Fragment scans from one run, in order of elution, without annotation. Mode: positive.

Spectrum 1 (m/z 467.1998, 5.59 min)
#,MZ,relative abundance
1,95.088,90
2,185.142,74
3,211.139,144
4,227.131,111
5,317.202,165
6,343.210,187
7,387.245,526
8,388.252,275
9,405.246,91
10,467.198,1000

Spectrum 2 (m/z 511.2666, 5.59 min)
#,MZ,relative abundance
1,97.065,26
2,349.288,31
3,371.274,1000
4,371.337,23
5,372.280,157
6,373.281,59
7,429.319,22
8,451.229,208
9,452.247,28
10,493.320,23

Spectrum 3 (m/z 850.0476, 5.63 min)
#,MZ,relative abundance
1,299.927,39
2,319.933,69
3,320.921,49
4,415.303,45
5,543.958,45
6,655.986,48
7,675.978,106
8,807.997,1000
9,809.006,112
10,850.045,289

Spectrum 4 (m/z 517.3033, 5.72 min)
#,MZ,relative abundance
1,89.061,137
2,133.086,86
3,177.104,40
4,243.228,81
5,283.174,81
6,393.334,42
7,437.348,1000
8,438.351,231
9,439.350,48
10,517.297,115

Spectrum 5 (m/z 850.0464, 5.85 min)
#,MZ,relative abundance
1,236.959,33
2,299.925,37
3,451.950,35
4,543.953,33
5,655.994,33
6,675.981,125
7,695.996,36
8,808.006,1000
9,809.003,156
10,850.052,376

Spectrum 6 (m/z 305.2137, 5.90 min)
#,MZ,relative abundance
1,97.100,877
2,111.115,643
3,125.138,789
4,127.144,518
5,161.131,577
6,195.174,526
7,207.105,752
8,212.244,1000
9,273.179,613
10,305.210,752

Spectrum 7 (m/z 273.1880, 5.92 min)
#,MZ,relative abundance
1,91.054,118
2,111.119,133
3,121.100,92
4,150.139,82
5,171.121,95
6,195.174,82
7,238.227,124
8,253.215,120
9,271.229,140
10,273.190,1000

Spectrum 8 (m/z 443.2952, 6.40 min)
#,MZ,relative abundance
1,107.070,187
2,181.120,133
3,189.115,115
4,205.129,128
5,215.143,162
6,251.180,122
7,383.181,113
8,425.303,120
9,427.216,108
10,443.293,1000

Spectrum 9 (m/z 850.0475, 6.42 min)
#,MZ,relative abundance
1,234.956,88
2,324.325,224
3,325.314,60
4,359.953,61
5,427.394,87
6,545.261,130
7,675.979,222
8,808.002,1000
9,809.007,201
10,850.055,419

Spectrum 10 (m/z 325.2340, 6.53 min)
#,MZ,relative abundance
1,81.057,26
2,93.074,32
3,166.155,24
4,219.149,23
5,275.190,30
6,277.211,52
7,293.210,137
8,309.248,31
9,323.243,26
10,325.233,1000

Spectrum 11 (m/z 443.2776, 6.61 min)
#,MZ,relative abundance
1,107.068,874
2,148.099,548
3,151.092,660
4,187.030,504
5,303.286,1000
6,304.299,667
7,347.303,971
8,364.334,689
9,425.314,474
10,441.252,726

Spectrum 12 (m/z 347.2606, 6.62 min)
#,MZ,relative abundance
1,99.082,45
2,105.078,31
3,106.086,52
4,133.082,53
5,151.096,305
6,273.217,59
7,301.217,1000
8,302.223,202
9,345.319,53
10,347.259,890

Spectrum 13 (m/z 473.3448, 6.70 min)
#,MZ,relative abundance
1,89.061,51
2,133.087,30
3,177.111,48
4,195.122,318
5,275.080,24
6,391.340,1000
7,392.344,192
8,393.351,32
9,471.232,262
10,473.342,863

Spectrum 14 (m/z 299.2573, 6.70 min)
#,MZ,relative abundance
1,95.085,122
2,98.105,107
3,123.112,115
4,141.128,166
5,143.084,99
6,256.233,134
7,265.250,109
8,281.249,231
9,297.223,145
10,299.262,1000

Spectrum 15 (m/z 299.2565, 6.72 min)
#,MZ,relative abundance
1,86.069,107
2,109.104,121
3,167.146,107
4,185.152,123
5,239.258,125
6,263.232,123
7,281.242,165
8,282.266,100
9,297.235,153
10,299.254,1000

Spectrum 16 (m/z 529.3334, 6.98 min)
#,MZ,relative abundance
1,197.120,20
2,239.158,19
3,319.136,67
4,375.164,26
5,449.390,22
6,471.330,38
7,509.398,23
8,526.430,45
9,527.421,23
10,529.333,1000

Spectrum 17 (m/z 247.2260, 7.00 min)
#,MZ,relative abundance
1,124.089,742
2,125.094,145
3,159.119,230
4,191.174,160
5,229.212,887
6,230.204,94
7,247.230,1000

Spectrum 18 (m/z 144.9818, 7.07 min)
#,MZ,relative abundance
1,103.955,101
2,121.966,790
3,122.967,51
4,131.962,158
5,144.981,1000

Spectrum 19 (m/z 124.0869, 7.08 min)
#,MZ,relative abundance
1,97.075,45
2,124.087,1000

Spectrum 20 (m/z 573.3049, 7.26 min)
#,MZ,relative abundance
1,251.197,20
2,283.179,39
3,427.327,23
4,453.354,50
5,493.345,27
6,529.276,103
7,530.295,24
8,531.271,21
9,571.375,24
10,573.304,1000

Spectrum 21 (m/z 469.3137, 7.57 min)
#,MZ,relative abundance
1,95.085,13
2,123.115,17
3,211.061,10
4,217.191,11
5,309.293,11
6,315.282,12
7,375.218,19
8,382.204,14
9,467.333,36
10,469.315,1000

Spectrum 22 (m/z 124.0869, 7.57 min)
#,MZ,relative abundance
1,123.083,51
2,123.964,329
3,124.087,1000
4,124.338,28
5,124.462,23

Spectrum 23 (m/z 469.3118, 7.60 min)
#,MZ,relative abundance
1,95.088,41
2,101.073,58
3,241.224,47
4,303.237,41
5,311.305,45
6,429.282,41
7,433.381,48
8,451.338,52
9,467.387,39
10,469.313,1000

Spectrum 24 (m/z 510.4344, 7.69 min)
#,MZ,relative abundance
1,133.085,268
2,221.145,93
3,283.174,293
4,284.184,97
5,299.300,98
6,493.409,1000
7,494.407,283
8,495.403,77
9,507.330,63
10,510.431,800

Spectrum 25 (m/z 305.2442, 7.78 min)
#,MZ,relative abundance
1,95.086,62
2,115.067,29
3,149.098,52
4,305.244,1000

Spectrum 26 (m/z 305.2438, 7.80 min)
#,MZ,relative abundance
1,193.192,780
2,214.115,441
3,215.054,1000
4,267.191,647
5,280.088,382
6,290.145,912

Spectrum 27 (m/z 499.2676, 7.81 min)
#,MZ,relative abundance
1,147.117,88
2,171.103,161
3,189.111,117
4,213.118,112
5,220.155,106
6,413.308,110
7,481.363,95
8,483.360,95
9,497.359,465
10,499.265,1000

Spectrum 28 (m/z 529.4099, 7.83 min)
#,MZ,relative abundance
1,87.047,41
2,97.103,42
3,178.090,39
4,209.079,46
5,227.093,35
6,275.156,41
7,471.343,38
8,493.387,44
9,527.357,75
10,529.408,1000

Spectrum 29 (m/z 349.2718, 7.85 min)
#,MZ,relative abundance
1,95.048,25
2,109.104,74
3,251.118,43
4,287.223,53
5,293.123,37
6,347.190,47
7,347.281,57
8,349.267,1000

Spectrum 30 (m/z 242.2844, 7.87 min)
#,MZ,relative abundance
1,233.211,53
2,242.284,1000

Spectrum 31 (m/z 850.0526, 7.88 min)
#,MZ,relative abundance
1,174.140,106
2,233.153,102
3,583.978,118
4,655.989,131
5,675.971,133
6,808.007,1000
7,809.011,336
8,846.528,112
9,847.556,264
10,850.057,791

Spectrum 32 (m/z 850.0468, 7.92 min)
#,MZ,relative abundance
1,206.123,81
2,213.155,75
3,471.959,75
4,583.980,132
5,675.997,92
6,808.003,1000
7,809.011,146
8,847.553,103
9,847.595,135
10,850.058,548

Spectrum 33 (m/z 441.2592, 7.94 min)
#,MZ,relative abundance
1,131.002,107
2,165.134,121
3,204.185,107
4,215.180,91
5,231.165,104
6,393.222,100
7,439.206,112
8,439.321,186
9,439.352,116
10,441.258,1000

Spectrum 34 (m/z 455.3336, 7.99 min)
#,MZ,relative abundance
1,201.162,107
2,267.112,118
3,283.165,98
4,305.222,121
5,313.280,96
6,444.191,96
7,452.437,110
8,453.327,95
9,453.529,107
10,455.338,1000

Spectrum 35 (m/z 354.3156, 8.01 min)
#,MZ,relative abundance
1,97.023,301
2,109.101,249
3,147.079,204
4,149.046,223
5,193.195,294
6,307.258,249
7,331.302,1000
8,332.306,416
9,333.300,212
10,354.317,721

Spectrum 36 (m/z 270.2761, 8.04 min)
#,MZ,relative abundance
1,195.171,125
2,210.225,161
3,229.145,146
4,251.234,169
5,268.262,156
6,270.278,1000

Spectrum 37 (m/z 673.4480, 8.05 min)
#,MZ,relative abundance
1,117.094,10
2,163.116,10
3,311.296,12
4,407.185,57
5,555.414,29
6,595.473,10
7,615.440,84
8,616.440,27
9,617.471,11
10,673.445,1000

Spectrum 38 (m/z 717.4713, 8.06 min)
#,MZ,relative abundance
1,312.296,17
2,393.200,11
3,433.199,14
4,451.214,18
5,535.242,10
6,599.461,16
7,659.470,76
8,660.468,17
9,715.432,12
10,717.471,1000

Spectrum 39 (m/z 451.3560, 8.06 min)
#,MZ,relative abundance
1,99.082,200
2,151.148,217
3,163.148,214
4,175.152,330
5,187.143,203
6,201.165,366
7,239.150,265
8,303.145,203
9,391.337,324
10,451.351,1000

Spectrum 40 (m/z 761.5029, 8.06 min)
#,MZ,relative abundance
1,177.088,31
2,283.106,28
3,308.198,36
4,312.298,29
5,533.382,29
6,703.508,57
7,705.500,53
8,759.492,31
9,759.536,55
10,761.500,1000

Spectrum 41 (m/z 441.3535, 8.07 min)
#,MZ,relative abundance
1,97.104,828
2,137.132,942
3,159.096,713
4,239.138,759
5,253.105,701
6,267.265,989
7,312.311,954
8,357.130,736
9,424.343,839
10,439.324,1000

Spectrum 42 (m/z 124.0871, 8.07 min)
#,MZ,relative abundance
1,123.089,13
2,123.111,7
3,123.964,170
4,124.036,16
5,124.086,1000

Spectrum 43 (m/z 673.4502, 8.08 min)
#,MZ,relative abundance
1,349.193,19
2,363.172,13
3,389.172,13
4,390.164,13
5,407.184,50
6,408.191,14
7,615.442,69
8,616.451,39
9,671.441,13
10,673.451,1000

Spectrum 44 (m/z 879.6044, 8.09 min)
#,MZ,relative abundance
1,167.106,39
2,291.195,43
3,293.213,39
4,450.286,46
5,494.214,41
6,534.483,50
7,875.604,39
8,876.553,59
9,877.587,419
10,879.604,1000

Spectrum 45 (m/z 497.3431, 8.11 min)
#,MZ,relative abundance
1,82.073,12
2,98.923,13
3,179.143,14
4,240.150,19
5,314.278,15
6,439.351,30
7,480.370,16
8,495.377,12
9,495.492,13
10,497.345,1000

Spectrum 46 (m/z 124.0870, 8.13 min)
#,MZ,relative abundance
1,107.058,13
2,124.087,1000

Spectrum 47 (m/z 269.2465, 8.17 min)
#,MZ,relative abundance
1,83.092,135
2,95.083,213
3,109.098,154
4,137.130,128
5,149.131,244
6,154.167,118
7,219.211,728
8,237.219,863
9,238.226,436
10,269.250,1000

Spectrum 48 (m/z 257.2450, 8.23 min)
#,MZ,relative abundance
1,90.062,171
2,107.089,166
3,141.093,148
4,201.080,184
5,229.212,223
6,230.215,110
7,233.125,33
8,255.192,28
9,257.242,1000

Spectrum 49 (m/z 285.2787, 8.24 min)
#,MZ,relative abundance
1,89.064,488
2,97.068,895
3,176.056,918
4,205.188,477
5,209.183,709
6,244.241,1000

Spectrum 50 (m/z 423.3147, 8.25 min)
#,MZ,relative abundance
1,95.082,526
2,99.043,518
3,141.084,614
4,154.085,553
5,173.134,693
6,187.148,465
7,243.175,667
8,307.144,579
9,407.362,1000
10,421.236,474

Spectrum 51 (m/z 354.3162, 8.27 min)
#,MZ,relative abundance
1,117.073,241
2,126.132,158
3,148.089,156
4,213.087,139
5,230.137,238
6,269.251,156
7,311.291,173
8,313.290,214
9,331.310,1000
10,332.313,212

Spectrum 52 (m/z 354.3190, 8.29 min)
#,MZ,relative abundance
1,109.099,236
2,113.082,267
3,133.102,251
4,288.285,233
5,293.281,315
6,313.290,233
7,331.302,1000
8,332.308,446
9,352.361,255
10,354.318,839

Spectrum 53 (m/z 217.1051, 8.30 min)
#,MZ,relative abundance
1,216.123,103
2,216.147,95
3,217.108,1000

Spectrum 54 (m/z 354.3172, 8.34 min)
#,MZ,relative abundance
1,99.060,229
2,149.133,122
3,173.092,191
4,299.251,153
5,311.301,279
6,316.197,130
7,331.301,565
8,332.309,183
9,335.329,218
10,354.319,1000

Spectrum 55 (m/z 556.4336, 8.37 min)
#,MZ,relative abundance
1,83.086,92
2,193.142,85
3,222.181,99
4,233.039,108
5,289.183,116
6,293.227,79
7,308.217,179
8,309.221,106
9,334.267,218
10,556.432,1000

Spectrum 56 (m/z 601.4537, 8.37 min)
#,MZ,relative abundance
1,95.092,207
2,113.062,195
3,203.120,188
4,273.183,842
5,287.206,198
6,311.255,383
7,583.444,489
8,584.435,294
9,599.424,296
10,601.458,1000

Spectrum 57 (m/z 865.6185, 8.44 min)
#,MZ,relative abundance
1,162.098,177
2,191.110,207
3,249.149,288
4,279.217,164
5,379.206,128
6,393.296,419
7,437.211,148
8,495.299,615
9,863.571,316
10,865.615,1000

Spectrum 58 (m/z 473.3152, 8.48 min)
#,MZ,relative abundance
1,174.042,144
2,249.065,529
3,305.131,606
4,361.187,590
5,361.216,222
6,362.192,124
7,417.253,548
8,418.256,138
9,471.328,208
10,473.316,1000

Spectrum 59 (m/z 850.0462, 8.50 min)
#,MZ,relative abundance
1,228.912,82
2,236.956,56
3,245.939,101
4,543.956,79
5,563.977,50
6,655.963,74
7,675.969,100
8,808.003,1000
9,809.010,299
10,850.044,455

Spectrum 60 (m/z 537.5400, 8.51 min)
#,MZ,relative abundance
1,89.062,76
2,255.252,95
3,281.296,413
4,282.278,1000
5,283.281,117
6,299.305,283
7,308.292,81
8,327.348,100
9,535.394,104
10,535.430,85

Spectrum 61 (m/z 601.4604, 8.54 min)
#,MZ,relative abundance
1,271.171,132
2,272.179,75
3,313.275,88
4,314.278,34
5,391.328,30
6,411.363,30
7,583.436,82
8,584.448,32
9,599.456,34
10,601.465,1000

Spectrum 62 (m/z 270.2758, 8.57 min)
#,MZ,relative abundance
1,101.062,232
2,165.087,99
3,179.113,130
4,197.082,144
5,244.191,89
6,251.199,89
7,270.279,1000

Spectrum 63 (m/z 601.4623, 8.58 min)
#,MZ,relative abundance
1,98.060,171
2,271.172,198
3,299.254,260
4,345.207,322
5,367.278,156
6,523.334,181
7,583.444,188
8,585.448,188
9,599.429,222
10,601.458,1000

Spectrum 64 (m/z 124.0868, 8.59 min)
#,MZ,relative abundance
1,123.087,9
2,123.965,117
3,124.035,18
4,124.087,1000

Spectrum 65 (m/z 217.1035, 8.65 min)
#,MZ,relative abundance
1,170.118,147
2,217.106,1000

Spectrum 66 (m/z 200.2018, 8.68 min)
#,MZ,relative abundance
1,199.046,197
2,200.095,112
3,200.199,1000
4,200.323,100
5,200.344,48
6,200.551,41

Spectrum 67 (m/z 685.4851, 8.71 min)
#,MZ,relative abundance
1,140.070,51
2,223.063,48
3,257.239,52
4,261.173,67
5,355.073,87
6,371.126,65
7,429.099,53
8,445.119,51
9,485.347,55
10,685.488,1000

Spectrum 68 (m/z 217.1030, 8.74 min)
#,MZ,relative abundance
1,120.040,216
2,147.116,196
3,166.972,137
4,217.104,1000

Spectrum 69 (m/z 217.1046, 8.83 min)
#,MZ,relative abundance
1,215.973,190
2,216.136,145
3,217.102,1000
4,217.141,148

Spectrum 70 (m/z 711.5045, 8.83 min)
#,MZ,relative abundance
1,193.079,68
2,213.107,78
3,215.125,125
4,215.155,144
5,251.170,69
6,267.160,68
7,295.175,93
8,407.306,76
9,579.456,93
10,711.506,1000

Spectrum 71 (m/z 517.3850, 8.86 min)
#,MZ,relative abundance
1,101.068,276
2,109.102,145
3,149.104,151
4,195.141,182
5,233.114,208
6,246.109,194
7,248.239,145
8,423.337,148
9,515.368,752
10,517.392,1000

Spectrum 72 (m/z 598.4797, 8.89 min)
#,MZ,relative abundance
1,173.151,156
2,195.099,75
3,196.135,85
4,231.196,83
5,281.238,109
6,334.262,85
7,335.253,80
8,380.283,78
9,581.481,117
10,598.481,1000

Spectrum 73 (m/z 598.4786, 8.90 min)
#,MZ,relative abundance
1,115.111,154
2,125.084,69
3,133.093,71
4,175.147,69
5,294.208,63
6,299.089,65
7,316.247,67
8,334.274,105
9,357.079,63
10,598.479,1000

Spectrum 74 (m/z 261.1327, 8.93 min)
#,MZ,relative abundance
1,154.085,110
2,192.138,78
3,261.130,1000

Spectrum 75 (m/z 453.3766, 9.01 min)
#,MZ,relative abundance
1,135.082,271
2,180.182,310
3,188.149,288
4,205.196,280
5,261.188,266
6,270.226,502
7,393.348,301
8,394.351,419
9,451.265,266
10,453.375,1000

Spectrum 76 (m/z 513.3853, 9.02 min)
#,MZ,relative abundance
1,109.105,288
2,142.933,1000
3,165.099,277
4,189.170,337
5,236.242,203
6,241.183,232
7,263.196,235
8,281.241,288
9,510.451,288
10,511.277,351

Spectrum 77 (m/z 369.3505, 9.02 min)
#,MZ,relative abundance
1,95.084,828
2,109.099,575
3,165.120,1000
4,215.170,678
5,254.012,633
6,260.239,690
7,327.195,552
8,332.280,633
9,349.319,724
10,367.326,563

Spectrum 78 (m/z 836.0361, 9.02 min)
#,MZ,relative abundance
1,115.115,191
2,227.208,271
3,241.210,148
4,255.238,163
5,279.175,156
6,321.278,151
7,360.928,176
8,483.015,158
9,505.355,151
10,808.006,1000

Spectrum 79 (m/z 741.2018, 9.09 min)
#,MZ,relative abundance
1,225.040,194
2,239.094,198
3,299.061,1000
4,300.062,202
5,355.064,239
6,359.028,365
7,429.090,359
8,503.110,236
9,504.110,183
10,505.115,184

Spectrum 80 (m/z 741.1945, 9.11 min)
#,MZ,relative abundance
1,239.095,327
2,299.061,1000
3,300.062,370
4,301.064,243
5,355.069,225
6,359.024,237
7,429.087,437
8,503.107,571
9,504.111,326
10,505.108,222

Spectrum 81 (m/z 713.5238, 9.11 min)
#,MZ,relative abundance
1,109.096,409
2,145.084,421
3,177.111,308
4,203.125,371
5,233.170,1000
6,249.103,327
7,297.210,384
8,361.190,302
9,710.523,377
10,711.551,409

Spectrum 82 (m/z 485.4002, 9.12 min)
#,MZ,relative abundance
1,91.052,188
2,143.071,118
3,184.177,109
4,189.164,233
5,253.164,142
6,257.212,336
7,271.173,1000
8,285.229,124
9,465.402,134
10,485.401,637

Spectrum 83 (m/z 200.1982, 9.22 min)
#,MZ,relative abundance
1,200.125,161
2,200.200,1000

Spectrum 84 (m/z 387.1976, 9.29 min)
#,MZ,relative abundance
1,215.146,109
2,223.066,104
3,265.141,137
4,275.200,142
5,283.141,123
6,293.206,137
7,328.996,142
8,329.206,134
9,385.252,366
10,387.197,1000

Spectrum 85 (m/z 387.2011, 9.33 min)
#,MZ,relative abundance
1,149.136,126
2,215.095,246
3,225.048,126
4,327.069,117
5,341.195,120
6,342.190,117
7,345.145,104
8,385.240,282
9,385.358,88
10,387.199,1000

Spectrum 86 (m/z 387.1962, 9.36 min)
#,MZ,relative abundance
1,132.098,504
2,221.120,301
3,225.038,341
4,229.141,309
5,327.011,512
6,339.341,301
7,340.355,325
8,348.081,341
9,385.259,1000
10,385.356,406

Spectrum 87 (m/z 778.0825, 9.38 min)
#,MZ,relative abundance
1,117.092,172
2,227.207,79
3,253.187,86
4,298.930,80
5,449.956,120
6,561.963,225
7,693.992,1000
8,694.993,140
9,736.039,382
10,778.082,482

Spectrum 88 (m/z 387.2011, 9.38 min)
#,MZ,relative abundance
1,97.064,191
2,215.097,238
3,265.188,180
4,325.159,159
5,341.197,325
6,352.132,107
7,367.242,139
8,385.254,220
9,385.352,264
10,387.199,1000

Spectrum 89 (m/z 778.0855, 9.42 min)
#,MZ,relative abundance
1,203.123,102
2,227.200,93
3,255.231,89
4,291.207,86
5,429.942,70
6,541.978,82
7,694.000,1000
8,694.986,112
9,736.045,425
10,778.091,447

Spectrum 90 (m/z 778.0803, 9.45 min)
#,MZ,relative abundance
1,245.941,111
2,255.231,202
3,291.215,108
4,449.962,86
5,561.980,76
6,693.994,1000
7,694.988,138
8,695.027,86
9,736.040,458
10,778.092,552

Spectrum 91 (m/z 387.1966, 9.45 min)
#,MZ,relative abundance
1,91.057,140
2,211.099,351
3,271.186,448
4,281.143,597
5,281.254,482
6,328.260,561
7,372.258,535
8,385.264,1000

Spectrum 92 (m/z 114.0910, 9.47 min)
#,MZ,relative abundance
1,114.030,138
2,114.091,1000

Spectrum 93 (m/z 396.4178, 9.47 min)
#,MZ,relative abundance
1,111.080,531
2,119.085,1000
3,201.160,375
4,209.073,445
5,227.117,399
6,248.240,266
7,299.154,953
8,323.160,390
9,353.352,266
10,392.965,453

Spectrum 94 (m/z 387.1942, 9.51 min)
#,MZ,relative abundance
1,167.104,778
2,169.087,611
3,186.986,344
4,232.140,433
5,326.993,356
6,327.215,533
7,341.185,1000
8,367.284,445
9,384.870,189
10,385.272,511

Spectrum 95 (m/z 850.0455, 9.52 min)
#,MZ,relative abundance
1,87.045,81
2,261.166,45
3,281.245,70
4,291.216,55
5,371.102,56
6,655.974,54
7,675.982,116
8,808.004,1000
9,809.006,260
10,850.055,414

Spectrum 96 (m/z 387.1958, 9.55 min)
#,MZ,relative abundance
1,128.147,96
2,250.121,74
3,255.196,96
4,309.203,73
5,319.109,83
6,338.341,105
7,368.222,88
8,369.194,77
9,385.254,205
10,387.201,1000

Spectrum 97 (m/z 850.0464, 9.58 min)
#,MZ,relative abundance
1,117.093,54
2,227.201,60
3,233.175,77
4,281.249,75
5,319.931,52
6,543.960,61
7,675.980,141
8,807.999,1000
9,809.014,141
10,850.048,618

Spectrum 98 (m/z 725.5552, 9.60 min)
#,MZ,relative abundance
1,117.094,84
2,126.067,63
3,132.100,65
4,215.173,68
5,269.736,135
6,350.248,75
7,389.263,65
8,414.289,63
9,723.533,73
10,725.561,1000

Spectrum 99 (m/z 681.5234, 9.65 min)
#,MZ,relative abundance
1,117.089,71
2,159.134,53
3,175.132,75
4,197.118,51
5,225.928,61
6,410.242,74
7,547.465,47
8,679.409,55
9,679.489,52
10,681.532,1000

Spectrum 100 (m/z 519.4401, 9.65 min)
#,MZ,relative abundance
1,99.048,182
2,149.134,153
3,205.188,315
4,283.211,228
5,305.303,168
6,308.287,162
7,357.208,289
8,501.465,159
9,517.251,208
10,519.442,1000

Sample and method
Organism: Homo sapiens
Instrument: maXis
Preparation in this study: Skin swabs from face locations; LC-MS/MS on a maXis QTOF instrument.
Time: day 14, 4 hours after use
Material: facial skin swab
Treatment: Colgate facial cleanser
Dataset: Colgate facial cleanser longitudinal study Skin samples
